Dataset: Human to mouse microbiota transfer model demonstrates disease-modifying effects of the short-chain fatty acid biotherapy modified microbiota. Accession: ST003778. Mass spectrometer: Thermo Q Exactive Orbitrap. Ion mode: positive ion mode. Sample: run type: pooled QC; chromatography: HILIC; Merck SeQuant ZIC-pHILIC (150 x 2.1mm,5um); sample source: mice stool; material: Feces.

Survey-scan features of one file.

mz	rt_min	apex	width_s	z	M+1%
481.314	4.36	1.1e6	57	-	-
483.365	4.36	1.1e6	44	-	-
376.224	4.38	2.1e6	37	-	-
519.282	4.38	1.5e6	44	-	-
489.358	4.38	1.1e6	64	-	-
304.175	4.39	1.1e6	18	-	-
305.187	4.41	2.0e6	18	-	-
535.330	4.41	1.9e6	31	-	-
377.232	4.41	1.6e6	49	-	-
340.258	4.41	1.1e6	26	-	-
411.193	4.42	1.3e6	49	-	-
410.292	4.42	1.2e6	33	-	-
303.171	4.44	5.3e6	26	-	-
459.383	4.44	1.9e6	53	-	-
466.325	4.44	1.2e6	60	-	-
407.280	4.44	1.1e6	36	-	-
149.133	4.44	1.1e6	15	-	-
333.207	4.44	1.1e6	59	-	-
436.245	4.44	1.1e6	9	-	-
553.296	4.45	1.8e6	32	1	54
456.332	4.48	4.3e6	24	1	43
491.374	4.48	1.2e6	25	-	-
614.386	4.48	1.1e6	17	-	-
455.350	4.50	2.7e6	55	-	-
437.303	4.50	1.5e6	25	-	-
430.280	4.50	1.4e6	54	-	-
357.206	4.51	1.4e6	49	-	-
373.259	4.51	1.2e6	36	-	-
321.147	4.53	2.4e6	17	-	-
361.295	4.53	1.8e6	28	-	-
375.274	4.53	1.7e6	49	-	-
505.267	4.53	1.2e6	47	-	-
316.155	4.53	1.1e6	13	-	-
427.267	4.54	2.2e6	33	-	-
338.277	4.54	1.3e6	11	-	-
394.228	4.54	1.3e6	65	-	-
277.129	4.54	1.1e6	6	-	-
652.364	4.56	3.5e6	38	-	-
444.296	4.56	2.4e6	23	-	-
411.330	4.56	1.8e6	38	-	-
624.449	4.56	1.7e6	30	-	-
561.330	4.56	1.1e6	33	-	-
442.283	4.57	2.7e6	43	1	29
473.363	4.57	2.2e6	41	-	-
253.071	4.57	1.2e6	9	-	-
414.155	4.57	1.0e6	21	-	-
534.332	4.59	5.4e6	30	-	-
263.142	4.59	2.4e6	13	-	-
503.337	4.59	1.3e6	23	-	-
442.245	4.59	1.3e6	19	-	-
428.265	4.60	4.6e6	58	1	29
125.036	4.60	2.2e6	7	-	-
622.317	4.60	1.8e6	28	-	-
379.248	4.60	1.2e6	13	-	-
432.281	4.60	1.1e6	32	-	-
322.129	4.60	1.0e6	21	-	-
401.208	4.62	3.5e6	9	-	-
416.171	4.62	2.8e6	9	1	26
377.290	4.62	1.8e6	24	-	-
338.124	4.62	1.4e6	6	-	-
339.193	4.62	1.4e6	89	-	-
432.167	4.62	1.3e6	28	-	-
351.217	4.62	1.2e6	57	-	-
306.134	4.63	3.4e6	15	-	-
374.246	4.63	2.4e6	10	-	-
430.317	4.63	2.2e6	12	-	-
386.254	4.63	1.6e6	47	-	-
379.306	4.63	1.2e6	24	-	-
362.124	4.63	1.1e6	13	-	-
352.176	4.63	1.0e6	5	-	-
400.140	4.65	4.2e6	7	-	-
272.113	4.65	2.4e6	5	-	-
255.087	4.65	1.9e6	7	-	-
450.177	4.65	1.7e6	7	-	-
943.527	4.65	1.4e6	20	1	61
402.286	4.66	1.8e6	8	-	-
621.314	4.68	3.9e6	18	-	-
448.281	4.68	3.0e6	13	-	-
428.301	4.68	2.3e6	7	-	-
332.219	4.68	1.6e6	13	-	-
380.134	4.68	1.5e6	22	-	-
409.222	4.68	1.4e6	35	-	-
460.292	4.69	5.1e6	6	1	34
542.271	4.69	3.7e6	6	-	-
327.217	4.69	3.3e6	6	-	-
411.238	4.69	2.5e6	45	-	-
450.297	4.69	2.4e6	5	-	-
436.269	4.69	2.3e6	5	-	-
402.250	4.69	2.3e6	5	1	43
466.293	4.69	2.2e6	7	-	-
331.248	4.69	2.1e6	10	-	-
349.259	4.69	1.9e6	5	-	-
510.328	4.69	1.8e6	6	-	-
547.312	4.69	1.7e6	12	-	-
545.293	4.69	1.7e6	4	-	-
404.265	4.69	1.6e6	15	-	-
607.314	4.69	1.5e6	19	-	-
416.247	4.69	1.5e6	24	-	-
369.227	4.69	1.4e6	10	-	-
404.211	4.69	1.3e6	9	-	-
388.188	4.69	1.2e6	11	-	-
385.220	4.69	1.2e6	18	-	-
400.270	4.69	1.2e6	9	-	-
408.240	4.69	1.1e6	16	-	-
426.199	4.69	1.1e6	13	-	-
539.345	4.69	1.1e6	7	-	-
351.193	4.69	1.1e6	6	-	-
541.267	4.71	3.5e6	7	-	-
603.303	4.71	3.1e6	51	1	54
518.351	4.71	2.8e6	29	1	24
405.218	4.71	2.6e6	6	1	44
434.257	4.71	2.5e6	5	-	-
446.275	4.71	2.1e6	8	-	-
325.201	4.71	2.0e6	5	-	-
329.233	4.71	1.9e6	9	-	-
609.327	4.71	1.5e6	8	-	-
332.182	4.71	1.5e6	11	-	-
410.255	4.71	1.5e6	5	-	-
650.341	4.71	1.4e6	5	-	-
277.129	4.71	1.3e6	5	-	-
367.211	4.71	1.3e6	38	-	-
338.174	4.71	1.1e6	6	-	-
589.292	4.71	1.0e6	6	-	-
549.292	4.73	5.7e6	7	-	-
423.275	4.73	2.2e6	7	-	-
375.216	4.73	2.0e6	53	-	-
587.342	4.73	1.4e6	22	-	-
414.252	4.73	1.3e6	5	-	-
551.303	4.73	1.2e6	7	-	-
458.276	4.73	1.2e6	5	-	-
496.306	4.73	1.1e6	10	-	-
368.218	4.73	1.0e6	40	-	-
269.150	4.73	1.0e6	11	-	-
704.352	4.73	1.0e6	4	-	-
347.243	4.74	2.6e6	8	-	-
412.242	4.74	2.1e6	51	-	-
378.250	4.74	1.4e6	8	-	-
534.296	4.74	1.1e6	17	-	-
357.300	4.77	2.5e6	15	-	-
338.277	4.80	1.1e6	14	-	-
457.368	4.85	5.5e6	14	-	-
455.352	4.85	2.3e6	17	-	-
471.347	4.86	3.1e6	13	1	27
339.290	4.86	1.1e6	12	-	-
466.390	4.86	1.0e6	14	-	-
586.342	4.88	3.0e6	24	-	-
439.357	4.88	2.9e6	15	-	-
341.170	4.89	3.4e6	83	-	-
310.275	4.89	1.4e6	24	-	-
357.280	4.89	1.1e6	14	-	-
374.327	4.91	4.3e6	15	1	27
504.370	4.91	1.3e6	14	-	-
362.210	4.91	1.2e6	10	-	-
342.239	4.91	1.2e6	14	-	-
315.194	4.91	1.2e6	33	-	-
489.357	4.91	1.1e6	11	-	-
455.297	4.92	2.7e6	16	-	-
516.300	4.92	2.3e6	14	-	-
458.372	4.92	1.9e6	15	-	-
377.267	4.92	1.9e6	13	-	-
477.272	4.92	1.8e6	14	-	-
360.214	4.92	1.3e6	12	-	-
624.448	4.92	1.2e6	14	-	-
440.361	4.92	1.2e6	14	-	-
324.218	4.92	1.1e6	39	-	-
280.264	4.92	1.1e6	15	-	-
487.342	4.92	1.1e6	14	-	-
423.275	4.94	1.9e6	10	-	-
256.069	4.94	1.2e6	8	-	-
491.373	4.94	1.2e6	14	-	-
520.369	4.94	1.1e6	5	-	-
279.171	4.95	5.5e6	16	1	20
424.307	4.95	4.9e6	14	1	32
246.190	4.95	2.0e6	14	-	-
388.187	4.95	1.5e6	14	-	-
417.202	4.97	2.2e6	24	-	-
413.174	4.97	2.0e6	11	-	-
436.270	4.97	1.4e6	11	-	-
350.208	4.97	1.4e6	42	-	-
461.295	4.97	1.2e6	11	-	-
373.275	4.98	1.7e6	14	-	-
257.175	4.98	1.3e6	12	-	-
355.265	4.98	1.2e6	15	-	-
424.208	5.00	1.6e6	17	-	-
324.193	5.00	1.5e6	9	-	-
542.272	5.01	5.7e6	8	1	48
468.308	5.01	5.5e6	9	1	29
291.196	5.01	4.9e6	8	1	24
327.218	5.01	4.0e6	8	-	-
460.291	5.01	3.9e6	10	-	-
378.249	5.01	3.5e6	7	-	-
407.239	5.01	2.5e6	8	1	31
251.165	5.01	2.5e6	9	-	-
277.130	5.01	2.4e6	5	-	-
466.291	5.01	2.4e6	5	-	-
338.173	5.01	2.1e6	5	-	-
329.232	5.01	2.1e6	6	-	-
325.176	5.01	2.0e6	24	-	-
319.166	5.01	2.0e6	11	-	-
434.256	5.01	1.9e6	10	-	-
